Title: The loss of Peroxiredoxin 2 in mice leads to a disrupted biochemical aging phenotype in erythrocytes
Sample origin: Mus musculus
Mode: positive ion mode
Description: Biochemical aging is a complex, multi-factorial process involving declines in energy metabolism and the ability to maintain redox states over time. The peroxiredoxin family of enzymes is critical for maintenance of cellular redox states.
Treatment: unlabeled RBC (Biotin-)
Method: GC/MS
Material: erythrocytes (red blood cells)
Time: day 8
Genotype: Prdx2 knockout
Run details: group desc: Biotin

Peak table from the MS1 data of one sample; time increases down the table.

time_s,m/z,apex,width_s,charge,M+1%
574,301.2,1.1e5,1,1,30
574,319.2,1.1e5,1,1,34
574,225.3,9.2e4,1,-,-
574,127.1,9.1e4,1,-,-
574,132.1,9.0e4,1,-,-
574,217.3,8.7e4,1,-,-
574,230.2,8.2e4,1,1,27
574,202.3,7.7e4,1,-,-
574,260.3,7.7e4,1,1,19
574,114.2,7.6e4,1,-,-
574,329.2,7.4e4,1,-,-
574,59.0,6.8e4,2,-,-
574,201.4,6.7e4,1,-,-
574,316.0,6.4e4,1,-,-
574,112.0,6.3e4,2,-,-
574,146.2,1.3e5,2,-,-
574,215.2,7.8e4,2,-,-
574,76.2,7.0e4,2,-,-
574,115.1,6.4e4,2,-,-
574,66.1,6.6e4,1,-,-
575,98.1,1.1e5,1,-,-
578,148.2,6.8e4,2,-,-
578,209.2,8.8e4,1,-,-
579,254.3,7.0e4,1,-,-
580,281.2,1.1e5,2,-,-
580,148.1,6.6e4,2,-,-
581,72.6,1.3e5,1,-,-
583,268.8,1.6e5,1,-,-
583,257.0,6.4e4,2,-,-
583,243.2,3.1e5,1,1,22
583,268.3,3.0e5,2,-,-
583,187.2,2.9e5,1,-,-
583,286.3,2.0e5,1,-,-
583,84.2,2.0e5,1,-,-
583,68.1,1.8e5,1,-,-
583,267.0,1.7e5,1,-,-
583,79.1,1.5e5,1,-,-
583,157.1,1.5e5,1,-,-
583,257.3,1.5e5,1,-,-
583,109.1,1.4e5,1,-,-
583,200.4,1.2e5,1,-,-
583,241.1,1.1e5,1,-,-
583,171.3,1.0e5,2,-,-
583,126.9,1.0e5,1,-,-
583,199.2,1.0e5,1,-,-
583,287.3,1.0e5,1,-,-
583,80.2,9.9e4,2,-,-
583,86.1,9.3e4,1,-,-
583,213.2,8.5e4,1,-,-
583,87.1,7.9e4,2,-,-
583,107.0,7.5e4,1,-,-
583,242.5,7.3e4,2,-,-
583,65.2,7.1e4,1,-,-
583,205.9,6.9e4,2,-,-
583,160.2,6.6e4,2,-,-
583,173.3,6.5e4,1,-,-
583,214.1,6.4e4,2,-,-
583,120.0,6.1e4,1,-,-
583,159.1,2.9e5,1,-,-
583,58.1,2.7e5,1,-,-
583,99.1,2.6e5,1,-,-
583,54.1,2.3e5,2,-,-
583,89.1,2.2e5,1,-,-
583,105.1,1.9e5,1,-,-
583,85.0,1.9e5,1,-,-
583,53.2,1.7e5,2,-,-
583,93.2,1.6e5,1,-,-
583,111.1,1.6e5,1,-,-
583,113.1,1.5e5,1,-,-
583,60.1,1.4e5,1,-,-
583,94.4,1.4e5,2,-,-
583,127.3,1.3e5,2,-,-
583,82.3,1.3e5,1,-,-
583,88.1,1.3e5,2,-,-
583,112.1,1.3e5,1,-,-
583,186.2,1.2e5,1,-,-
583,91.1,1.1e5,1,-,-
583,96.1,1.1e5,2,-,-
583,126.1,1.1e5,2,-,-
583,226.5,1.0e5,1,-,-
583,66.3,1.0e5,1,-,-
583,114.0,1.0e5,2,-,-
583,153.2,8.4e4,2,-,-
583,285.1,7.7e4,3,-,-
583,156.2,7.7e4,2,-,-
583,77.9,7.2e4,1,-,-
583,142.1,7.1e4,2,-,-
583,140.3,7.0e4,1,-,-
583,121.1,6.1e4,1,-,-
583,206.5,1.2e5,2,-,-
583,267.8,1.1e5,2,-,-
583,100.7,9.0e4,3,-,-
584,210.3,7.9e4,2,-,-
584,356.1,6.4e4,2,-,-
584,387.2,1.4e5,2,-,-
584,314.0,7.6e4,2,-,-
584,445.0,7.3e4,1,-,-
584,193.1,6.2e4,2,-,-
584,315.2,2.3e5,1,1,30
584,103.1,1.8e5,1,-,-
584,101.1,1.8e5,1,-,-
584,211.0,1.7e5,1,1,16
584,218.2,1.3e5,1,-,-
584,370.1,1.1e5,2,1,35
584,297.8,9.5e4,1,-,-
584,205.0,6.9e4,1,-,-
584,256.1,6.1e4,1,-,-
585,191.1,1.0e5,2,-,-
585,148.2,1.0e5,3,-,-
585,314.4,6.7e4,1,-,-
588,208.2,1.4e5,3,-,-
588,340.9,1.2e5,1,-,-
589,206.6,2.0e5,2,-,-
589,209.2,8.5e4,1,-,-
590,254.1,1.5e5,2,-,-
590,255.0,7.8e4,2,-,-
590,119.2,7.0e4,2,-,-
590,331.2,1.9e5,2,1,31
590,209.1,1.3e5,1,-,-
590,269.2,8.3e4,2,-,-
590,346.2,7.6e4,2,-,-
590,347.1,6.7e4,1,1,38
590,195.2,6.4e4,1,-,-
590,133.0,1.2e5,2,-,-
590,218.1,1.1e5,1,-,-
590,154.2,1.1e5,1,-,-
590,203.2,1.1e5,1,-,-
590,146.3,8.9e4,3,-,-
590,252.2,8.2e4,2,-,-
590,74.0,2.6e5,1,-,-
590,245.2,2.3e5,1,-,-
590,131.1,1.4e5,1,-,-
590,128.1,1.3e5,1,-,-
590,126.1,1.2e5,1,-,-
590,130.1,9.9e4,1,-,-
590,227.2,8.9e4,2,-,-
590,145.1,8.5e4,1,-,-
590,115.1,6.9e4,1,-,-
590,246.2,6.8e4,1,-,-
590,273.4,6.4e4,1,-,-
591,315.2,1.4e5,2,-,-
591,149.0,1.2e5,1,-,-
591,56.1,9.2e4,1,-,-
591,55.2,7.1e4,2,-,-
591,72.2,1.7e5,2,-,-
591,217.2,1.0e5,1,-,-
591,188.1,8.9e4,1,-,-
591,300.1,6.2e4,2,-,-
591,316.1,7.1e4,1,-,-
593,132.9,6.7e4,1,-,-
594,299.2,1.8e5,4,-,-
594,188.3,6.5e4,2,-,-
594,206.2,1.1e5,3,-,-
594,356.2,6.1e4,1,-,-
594,221.1,1.7e5,2,1,20
594,429.2,1.6e5,1,1,19
594,281.2,1.2e5,2,-,-
594,146.3,1.0e5,2,-,-
595,131.1,6.3e4,2,-,-
595,355.2,6.3e4,2,-,-
595,431.3,6.2e4,1,-,-
596,133.0,6.2e4,1,-,-
596,76.4,8.1e4,1,-,-
596,78.1,7.0e4,1,-,-
599,312.2,9.7e4,1,1,32
600,96.1,7.1e4,1,-,-
601,168.1,6.4e4,1,-,-
601,283.2,6.3e4,2,-,-
601,341.2,1.5e5,1,1,19
601,214.9,1.4e5,1,-,-
601,389.3,1.4e5,1,-,-
601,143.2,1.2e5,2,-,-
601,459.3,1.2e5,1,-,-
601,460.4,8.6e4,1,-,-
601,180.9,7.2e4,1,-,-
602,210.2,2.8e5,1,-,-
602,387.2,2.7e5,1,-,-
602,191.2,2.3e5,2,-,-
602,212.2,2.2e5,2,-,-
602,328.2,2.2e5,1,-,-
602,89.2,2.2e5,1,-,-
602,102.1,2.1e5,1,-,-
602,238.1,2.1e5,1,-,-
602,145.2,2.0e5,1,-,-
602,213.1,1.7e5,1,-,-
602,115.1,1.6e5,1,-,-
602,208.1,1.6e5,4,-,-
602,70.1,1.4e5,1,-,-
602,388.3,1.4e5,1,-,-
602,190.3,1.4e5,2,-,-
602,222.3,1.3e5,1,-,-
602,209.2,1.3e5,2,-,-
602,330.2,1.3e5,1,-,-
602,129.2,1.2e5,2,-,-
602,85.8,1.1e5,2,-,-
602,298.1,1.0e5,1,-,-
602,205.2,1.0e5,1,-,-
602,175.1,1.0e5,2,-,-
602,144.2,9.9e4,2,-,-
602,128.0,9.1e4,1,-,-
